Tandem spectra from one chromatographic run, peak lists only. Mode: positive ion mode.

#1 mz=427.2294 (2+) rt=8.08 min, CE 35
m/z (Th)  abundance
===================
612.3461  127
443.2439  184
442.2408  869
425.2151  183
363.7016  178
363.2004  442
284.1602  170
255.1452  168
175.1192  127
171.0765  999
155.0818  97
143.0816  345
129.0661  90
127.0869  88
101.0714  212
86.0970   275
86.0606   519
70.0658   407

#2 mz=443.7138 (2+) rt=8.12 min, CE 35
m/z (Th)  abundance
===================
460.2333  178
380.1884  268
379.6848  599
329.1937  293
312.1657  180
299.1353  177
244.1654  242
171.0766  544
143.0819  364
129.1025  560
129.0660  210
127.0868  184
120.0810  203
101.0714  443
86.0970   242
86.0606   999
84.0813   229
70.0658   961

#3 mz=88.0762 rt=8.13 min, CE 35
m/z (Th)  abundance
===================
88.0763   999
72.0451   18
70.0659   32
62.9842   7

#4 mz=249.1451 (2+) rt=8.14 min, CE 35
m/z (Th)  abundance
===================
401.2337  86
400.2300  352
329.1932  157
312.1663  59
304.8741  67
255.1452  120
184.1160  59
175.1190  121
148.1161  55
148.0604  72
147.1127  87
146.0270  408
141.1024  160
132.0116  99
84.0813   109
73.0848   123
72.0815   197
70.0658   999

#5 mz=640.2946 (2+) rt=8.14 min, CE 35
m/z (Th)  abundance
===================
695.3351  163
586.2532  156
585.2516  610
509.2717  196
481.2770  252
416.1838  160
415.1822  852
396.1873  210
339.1661  157
318.1297  674
268.1295  300
255.1454  195
226.1187  288
187.1077  150
171.0765  999
155.0816  372
143.0816  267
127.0868  409

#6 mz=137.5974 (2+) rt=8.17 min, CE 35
m/z (Th)  abundance
===================
234.6455  52
196.7702  53
175.1191  582
158.0928  154
130.0978  122
120.0528  61
116.0711  292
104.7430  56
76.7622   66
73.0848   81
72.0815   999
70.6267   54
70.0659   465
67.8730   58
65.2544   55
65.1988   52
60.0564   298
55.0551   147

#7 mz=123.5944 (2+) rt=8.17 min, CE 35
m/z (Th)  abundance
===================
204.6174  27
147.1126  32
131.0901  22
130.0864  341
109.0637  53
107.0608  151
97.0765   67
95.0609   352
95.0496   59
84.0814   999
83.0609   31
80.0503   36
73.0848   24
72.0815   648
55.0551   134

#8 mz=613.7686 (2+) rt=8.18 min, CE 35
m/z (Th)  abundance
===================
815.3528  181
579.5339  175
412.1829  265
394.1718  203
357.0682  164
331.1607  194
304.8759  170
300.1195  243
242.1139  203
224.1032  196
171.0766  384
155.0816  645
147.0766  290
143.0816  225
129.1024  218
127.0869  999
90.0557   168
86.0607   265

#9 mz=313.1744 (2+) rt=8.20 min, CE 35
m/z (Th)  abundance
===================
497.2834  83
401.2340  118
400.2303  670
329.1932  319
255.1454  153
249.6464  122
249.1453  546
226.1185  66
194.0486  67
192.0326  352
175.1191  141
169.0975  72
155.0815  137
141.1023  121
129.0661  104
127.0868  218
101.0714  89
70.0658   999

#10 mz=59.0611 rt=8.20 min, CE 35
m/z (Th)  abundance
===================
59.0612   999
58.0659   105

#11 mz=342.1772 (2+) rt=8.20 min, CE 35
m/z (Th)  abundance
===================
497.2831  83
458.2349  139
429.2456  102
329.1936  234
278.6491  108
278.1479  254
255.1455  103
204.1345  81
175.1190  126
169.0610  96
156.0767  84
155.0815  196
141.0658  81
129.1024  204
127.0868  403
110.0716  139
84.0814   117
70.0659   999

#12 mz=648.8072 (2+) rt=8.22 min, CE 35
m/z (Th)  abundance
===================
695.3375  244
586.2562  215
585.2513  841
509.2719  259
481.2770  317
416.1857  178
415.1822  999
396.1888  206
339.1662  213
318.1296  692
311.1713  122
268.1292  249
226.1188  147
171.0765  940
155.0816  147
143.0816  209
129.1023  271
127.0869  186

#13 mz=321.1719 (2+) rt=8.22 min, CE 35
m/z (Th)  abundance
===================
497.2831  144
401.2329  115
400.2303  716
329.1931  371
312.1665  102
272.1716  58
255.1451  161
249.6467  122
249.1452  564
175.1191  172
169.0972  91
155.0815  105
145.0609  127
141.1023  154
127.0868  191
117.0661  175
70.0658   999
60.0452   159

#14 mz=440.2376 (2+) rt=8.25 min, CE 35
m/z (Th)  abundance
===================
725.3940  99
613.3125  186
612.3097  523
555.2885  271
442.2413  101
278.1478  69
255.1449  139
250.1550  121
212.1393  75
183.1493  170
175.1191  73
171.0764  139
155.0815  984
143.0816  150
127.0867  999
86.0970   227
86.0606   132
70.0658   613

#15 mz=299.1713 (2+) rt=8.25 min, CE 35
m/z (Th)  abundance
===================
526.2991  173
469.2765  181
372.2240  279
301.1868  398
244.1655  313
235.6437  162
235.1422  418
226.1186  177
166.0725  256
156.0771  235
155.0817  181
136.0621  192
129.0660  287
127.0869  213
110.0717  296
101.0713  175
84.0812   213
70.0658   999

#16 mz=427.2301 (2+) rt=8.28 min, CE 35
m/z (Th)  abundance
===================
442.2410  613
425.2126  157
363.7023  149
363.2003  319
272.1711  124
255.1450  221
175.1191  155
171.0765  799
156.0766  162
155.0814  173
143.0816  300
129.1023  190
127.0867  190
110.0716  207
101.0715  171
86.0969   312
86.0606   448
70.0659   999

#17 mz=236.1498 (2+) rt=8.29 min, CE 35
m/z (Th)  abundance
===================
304.8724  364
228.1702  133
227.1028  135
218.1028  175
210.1605  154
203.2349  320
190.0530  247
172.0427  112
130.0499  321
129.1024  841
115.0870  108
110.0717  142
84.0814   388
84.0450   328
74.0066   149
72.0816   125
70.0658   999
56.0504   110

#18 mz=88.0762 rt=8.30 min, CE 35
m/z (Th)  abundance
===================
88.0762   999
72.0450   21
70.0658   33
52.0162   6

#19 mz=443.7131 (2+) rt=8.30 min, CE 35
m/z (Th)  abundance
===================
645.3129  270
588.2910  122
460.2338  293
380.1856  337
379.6841  999
371.1708  111
329.1932  289
312.1667  146
299.1349  329
255.1452  161
175.1191  135
171.0764  329
143.0816  285
129.1024  114
129.0660  179
101.0714  586
86.0606   962
70.0658   247

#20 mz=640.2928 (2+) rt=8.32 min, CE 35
m/z (Th)  abundance
===================
586.2542  157
585.2512  700
509.2723  224
481.2769  242
416.1852  167
415.1823  999
396.1884  225
339.1661  199
318.1296  700
312.1666  202
268.1291  313
255.1452  228
242.1134  157
226.1188  257
171.0765  883
155.0815  301
143.0816  238
127.0868  313

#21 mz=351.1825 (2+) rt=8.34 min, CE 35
m/z (Th)  abundance
===================
531.2513  237
418.2045  390
304.8703  326
286.6561  474
266.6319  254
266.1298  930
232.1406  153
204.6472  227
186.1241  172
171.0767  167
143.1181  746
129.1024  957
101.0714  155
86.0970   754
86.0607   624
84.0814   303
72.0815   177
70.0658   999

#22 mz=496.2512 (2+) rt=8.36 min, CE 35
m/z (Th)  abundance
===================
369.2245  674
304.8786  305
283.1404  268
255.1451  251
240.0979  227
202.1978  259
175.1195  390
172.1081  218
171.0766  305
156.0769  248
155.0819  321
148.0605  243
143.1180  265
136.0758  315
129.1023  251
86.0970   266
86.0606   256
70.0658   999

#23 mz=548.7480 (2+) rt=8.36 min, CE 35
m/z (Th)  abundance
===================
369.1409  143
243.1089  218
241.0822  273
230.1583  121
229.1548  999
229.1184  188
226.0822  150
171.0764  164
155.0816  476
149.0596  121
129.1024  256
129.0661  116
127.0869  466
107.0495  151
101.0714  216
86.0970   188
86.0606   123
84.0450   426

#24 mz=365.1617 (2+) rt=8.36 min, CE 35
m/z (Th)  abundance
===================
305.1609  679
304.8807  334
304.8622  292
287.1504  284
225.0986  814
214.1337  346
208.0718  301
193.1334  329
183.1128  547
175.1192  279
155.0815  278
129.1023  446
118.0865  428
110.0717  980
84.0814   446
84.0450   887
72.0814   999
70.0658   994

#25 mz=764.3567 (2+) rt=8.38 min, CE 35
m/z (Th)  abundance
===================
1270.5930 49
1269.5886 144
1268.5875 231
1241.5990 109
1240.5919 191
1155.5060 46
1125.5345 69
1124.5333 88
1096.5369 91
692.8310  51
692.3262  48
371.1559  77
300.1191  201
261.1278  80
260.1241  999
188.1031  52
171.0765  461
143.0816  220

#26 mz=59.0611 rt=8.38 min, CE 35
m/z (Th)  abundance
===================
59.0612   999
56.0986   11

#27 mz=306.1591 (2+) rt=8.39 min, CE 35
m/z (Th)  abundance
===================
306.1595  999
289.1330  216
247.1113  86
246.1271  76
213.0979  41
175.1191  352
158.0927  56
157.1084  40
156.0768  36
129.1025  94
116.0708  33
115.0868  35
112.0872  96
110.0714  44
104.0532  42
84.0814   53
70.0658   434
60.0564   85

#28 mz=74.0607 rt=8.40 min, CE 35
m/z (Th)  abundance
===================
74.0607   906
72.0142   27
70.7193   30
70.6651   27
70.1116   27
67.8555   37
66.1644   26
65.2907   26
65.2712   29
65.2202   30
65.1955   25
65.1641   25
57.0343   373
56.8327   27
56.0503   999
51.4580   25

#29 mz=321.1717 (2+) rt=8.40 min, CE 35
m/z (Th)  abundance
===================
497.2833  115
401.2337  106
400.2302  691
383.2036  57
329.1930  365
312.1666  91
255.1450  182
249.6465  134
249.1452  708
175.1191  150
169.0972  84
155.0816  113
145.0608  120
141.1023  156
127.0868  176
117.0662  135
70.0658   999
60.0452   197

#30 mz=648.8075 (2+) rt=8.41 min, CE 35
m/z (Th)  abundance
===================
695.3384  234
586.2555  176
585.2518  875
509.2719  263
481.2763  201
416.1850  204
415.1822  999
396.1882  218
339.1664  241
318.1294  688
302.0427  131
268.1299  254
226.1184  256
171.0765  983
155.0815  202
143.0818  222
129.1023  294
127.0868  282

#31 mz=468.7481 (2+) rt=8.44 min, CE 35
m/z (Th)  abundance
===================
670.3339  171
669.3316  517
612.3114  401
499.2639  145
482.2362  110
306.6598  127
171.0768  192
155.0816  962
143.0817  173
136.0757  123
132.1022  136
129.1026  210
127.0868  999
110.0717  231
86.0971   356
86.0607   240
84.0815   194
70.0658   849

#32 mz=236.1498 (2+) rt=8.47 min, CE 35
m/z (Th)  abundance
===================
304.8729  267
244.1287  115
228.1705  104
227.1024  129
218.1027  103
202.1960  271
190.0533  119
183.1489  101
181.1333  112
177.0215  98
172.0426  115
130.0501  361
129.1025  999
115.0869  123
84.0813   406
84.0450   367
74.0065   103
70.0658   810

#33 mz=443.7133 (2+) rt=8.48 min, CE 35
m/z (Th)  abundance
===================
646.3174  100
645.3132  299
588.2916  149
460.2334  285
380.1856  407
379.6841  991
371.1710  122
329.1930  326
312.1663  156
299.1348  331
255.1452  174
175.1190  156
171.0764  285
143.0816  295
129.0660  175
101.0714  619
86.0606   999
70.0658   261

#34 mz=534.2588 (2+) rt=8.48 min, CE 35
m/z (Th)  abundance
===================
842.3983  164
544.2717  116
304.8642  135
283.1400  198
255.1457  146
229.1184  215
226.1188  312
224.1027  113
187.1077  131
186.1242  280
171.0763  113
169.0973  178
155.0816  972
141.1024  116
129.1025  999
127.0868  799
86.0607   123
84.0813   285

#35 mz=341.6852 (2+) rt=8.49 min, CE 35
m/z (Th)  abundance
===================
457.2520  141
329.1931  189
277.6559  205
255.1452  57
223.0207  56
194.0481  60
192.0325  999
177.9991  63
175.1191  64
155.0815  59
148.0063  72
146.0271  94
129.0662  55
127.0867  113
115.0869  68
101.0714  69
74.0066   105
70.0658   489

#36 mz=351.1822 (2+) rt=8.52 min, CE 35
m/z (Th)  abundance
===================
532.2548  80
531.2518  307
419.2061  70
418.2043  414
361.1827  88
266.6313  255
266.1299  999
232.1406  117
215.1138  118
187.0715  62
171.1128  133
171.0767  128
143.1180  935
143.0817  114
86.0970   449
86.0606   660
70.0659   195
68.0502   77

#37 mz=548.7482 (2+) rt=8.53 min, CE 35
m/z (Th)  abundance
===================
369.1408  118
337.1143  93
258.1087  114
243.1093  89
241.0819  257
240.0979  117
230.1581  115
229.1548  999
229.1189  107
226.0827  164
195.0766  93
183.1490  120
155.0815  191
129.0660  94
127.0867  178
101.0714  237
86.0970   138
84.0450   333

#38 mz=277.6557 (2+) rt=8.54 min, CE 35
m/z (Th)  abundance
===================
457.2512  123
440.2259  76
400.2306  170
329.1931  202
304.8651  50
261.1265  161
255.1454  112
203.8052  67
175.1190  127
155.0817  82
147.1129  141
130.0864  60
129.1024  278
127.0869  222
115.0869  133
101.1077  49
84.0814   999
70.0658   912

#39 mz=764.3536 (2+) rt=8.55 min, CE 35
m/z (Th)  abundance
===================
1269.5903 153
1268.5864 246
1241.5966 101
1240.5914 229
1155.4950 54
1125.5394 51
1124.5330 118
1096.5386 74
1011.4540 44
692.3296  70
371.1568  70
300.1192  152
261.1277  89
260.1242  999
171.0765  403
155.0816  44
147.0766  47
143.0816  214

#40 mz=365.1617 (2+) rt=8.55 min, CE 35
m/z (Th)  abundance
===================
484.1787  226
347.1714  325
329.1612  280
305.1607  999
304.8741  232
287.1504  230
260.1395  385
242.1290  218
225.0983  792
214.1337  387
183.1131  376
129.1024  228
118.0865  479
110.0716  449
84.0813   341
84.0450   576
72.0815   996
70.0658   590

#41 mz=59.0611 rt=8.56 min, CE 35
m/z (Th)  abundance
===================
59.0612   999
54.2619   10
52.1096   10

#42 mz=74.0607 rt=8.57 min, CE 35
m/z (Th)  abundance
===================
74.0607   799
57.0343   352
56.0503   999

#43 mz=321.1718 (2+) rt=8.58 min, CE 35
m/z (Th)  abundance
===================
497.2836  95
400.2302  565
329.1932  283
255.1451  132
249.6463  109
249.1453  449
216.0978  186
175.1190  129
155.0816  95
145.0609  107
141.1023  129
127.0868  195
117.0661  124
105.0663  218
86.0606   109
84.0814   97
70.0658   999
60.0452   257

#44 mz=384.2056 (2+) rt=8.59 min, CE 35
m/z (Th)  abundance
===================
526.2982  173
469.2764  186
384.2070  360
320.6782  421
320.1765  999
301.1871  238
244.1657  166
209.0921  135
181.0972  198
171.0764  315
158.0925  148
156.0769  155
143.0816  238
129.1024  140
129.0660  171
101.0714  449
86.0606   549
70.0658   571

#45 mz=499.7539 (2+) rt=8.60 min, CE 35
m/z (Th)  abundance
===================
844.4271  107
773.3885  99
304.8794  160
244.1293  132
226.1189  93
202.2007  190
187.1078  511
171.0766  107
155.0814  423
129.1025  123
127.0868  518
126.0550  77
110.0716  107
86.0971   124
86.0606   123
84.0813   78
72.0815   78
70.0658   999

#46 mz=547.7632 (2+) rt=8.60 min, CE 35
m/z (Th)  abundance
===================
781.3660  432
780.3631  999
752.3636  451
513.2420  779
485.2402  316
390.6857  334
343.1720  707
304.8750  464
229.1546  590
229.1183  362
226.1184  329
171.0764  332
169.0971  339
155.0815  779
147.0765  471
129.1026  370
127.0868  709
84.0450   266

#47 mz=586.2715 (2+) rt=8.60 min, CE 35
m/z (Th)  abundance
===================
985.4325  279
928.4153  122
900.4155  103
760.3202  163
523.2626  419
415.1821  122
244.1654  443
244.1293  368
226.1543  131
187.1078  999
171.0764  226
169.0972  131
155.0816  460
129.1025  242
127.0868  490
115.0867  103
86.0606   159
84.0813   167

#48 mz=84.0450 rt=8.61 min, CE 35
m/z (Th)  abundance
===================
84.0450   715
75.1035   67
56.0503   999

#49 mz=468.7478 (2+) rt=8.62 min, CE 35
m/z (Th)  abundance
===================
670.3334  148
669.3314  534
613.3120  125
612.3102  291
499.2607  130
482.2367  111
306.6592  132
250.1550  139
183.1489  177
171.0764  164
155.0815  999
143.0816  170
132.1019  133
129.1023  144
127.0868  950
86.0970   297
86.0606   183
70.0658   751

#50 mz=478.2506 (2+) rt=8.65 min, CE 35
m/z (Th)  abundance
===================
710.3907  200
304.8778  234
242.1138  264
229.1188  170
203.7881  175
197.1038  195
189.0872  214
171.0765  419
155.0816  210
147.0764  559
143.0816  172
129.1024  338
129.0662  204
127.0867  222
90.0556   224
86.0606   354
84.0814   224
70.0659   999

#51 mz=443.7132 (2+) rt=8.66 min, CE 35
m/z (Th)  abundance
===================
645.3126  255
460.2331  200
380.1855  331
379.6841  902
329.1931  278
312.1660  154
299.1349  317
255.1444  153
202.2453  126
188.1026  132
175.1190  172
171.0764  317
143.0815  294
129.1024  169
129.0661  174
101.0714  541
86.0606   999
70.0658   483

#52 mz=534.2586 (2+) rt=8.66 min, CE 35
m/z (Th)  abundance
===================
913.4370  117
842.3989  131
785.3790  159
304.8790  116
283.1399  234
255.1452  115
229.1183  316
226.1185  294
212.1032  116
208.1079  169
191.0661  144
186.1237  335
169.0974  175
155.0815  946
141.1024  110
129.1024  999
127.0868  978
84.0814   280

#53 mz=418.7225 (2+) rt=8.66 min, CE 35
m/z (Th)  abundance
===================
611.3253  107
554.3038  156
329.1934  337
283.1398  90
277.6558  130
272.1718  97
226.1190  269
198.0871  98
189.0867  90
175.1190  221
169.0608  125
155.0816  409
149.0233  110
129.1025  300
127.0868  555
115.0868  170
84.0813   160
70.0658   999

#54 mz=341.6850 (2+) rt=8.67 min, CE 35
m/z (Th)  abundance
===================
457.2517  299
440.2236  163
439.2412  133
329.1931  475
306.1667  94
278.1575  148
277.6559  573
269.1430  115
255.1450  101
226.1187  153
192.0325  139
175.1191  153
155.0815  116
129.0660  133
127.0868  225
115.0869  156
101.0714  176
70.0658   999

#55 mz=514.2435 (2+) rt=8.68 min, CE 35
m/z (Th)  abundance
===================
841.3757  123
343.2343  432
255.1090  92
246.1812  228
244.1655  154
244.1292  398
226.1548  999
187.1078  736
171.0766  116
155.0812  317
129.1024  896
127.0868  359
127.0504  97
115.0869  95
110.0716  210
86.0970   141
86.0606   143
84.0813   240

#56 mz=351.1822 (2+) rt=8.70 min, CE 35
m/z (Th)  abundance
===================
532.2551  75
531.2526  351
514.2275  70
419.2079  74
418.2043  476
361.1828  93
266.6313  251
266.1297  999
232.1404  109
215.1141  116
171.1128  118
171.0765  121
143.1180  949
143.0817  112
86.0970   513
86.0606   757
70.0658   127
68.0502   91

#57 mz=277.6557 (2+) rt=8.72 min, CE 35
m/z (Th)  abundance
===================
401.2330  93
400.2303  629
383.2036  44
329.1931  220
312.1671  79
272.1718  44
255.1451  184
249.1452  150
175.1191  155
158.0926  59
155.0816  215
141.1023  45
140.0820  54
127.0868  601
115.0869  45
84.0813   47
71.0691   41
70.0658   999

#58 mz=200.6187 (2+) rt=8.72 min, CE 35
m/z (Th)  abundance
===================
330.1953  175
329.1926  491
304.8772  320
272.1716  421
204.3586  343
183.1492  257
175.1192  999
155.0813  374
129.1023  300
129.0659  197
127.0868  229
116.0711  164
101.0713  356
90.0554   222
84.0812   331
84.0451   499
81.2300   174
70.0658   839

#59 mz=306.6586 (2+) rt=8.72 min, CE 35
m/z (Th)  abundance
===================
440.2254  109
329.1930  216
304.8716  177
289.1331  171
246.1274  74
202.7191  136
175.1191  453
155.0816  106
147.1129  73
132.0656  95
129.1025  132
127.0868  357
115.0869  74
112.0874  91
110.0717  73
84.0815   149
70.0658   999
60.0565   96

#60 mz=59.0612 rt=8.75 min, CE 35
m/z (Th)  abundance
===================
59.0612   999
56.1849   13
56.1813   12
56.1684   11

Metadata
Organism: Bacteroides thetaiotaomicron
Mass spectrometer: Thermo Q-Exactive HF
Material: microbial cells
Method: HILIC-HRMS
Time: 24 h
Strain: ATCC 29148
Treatment: 13C-labelled inulin tracer
Data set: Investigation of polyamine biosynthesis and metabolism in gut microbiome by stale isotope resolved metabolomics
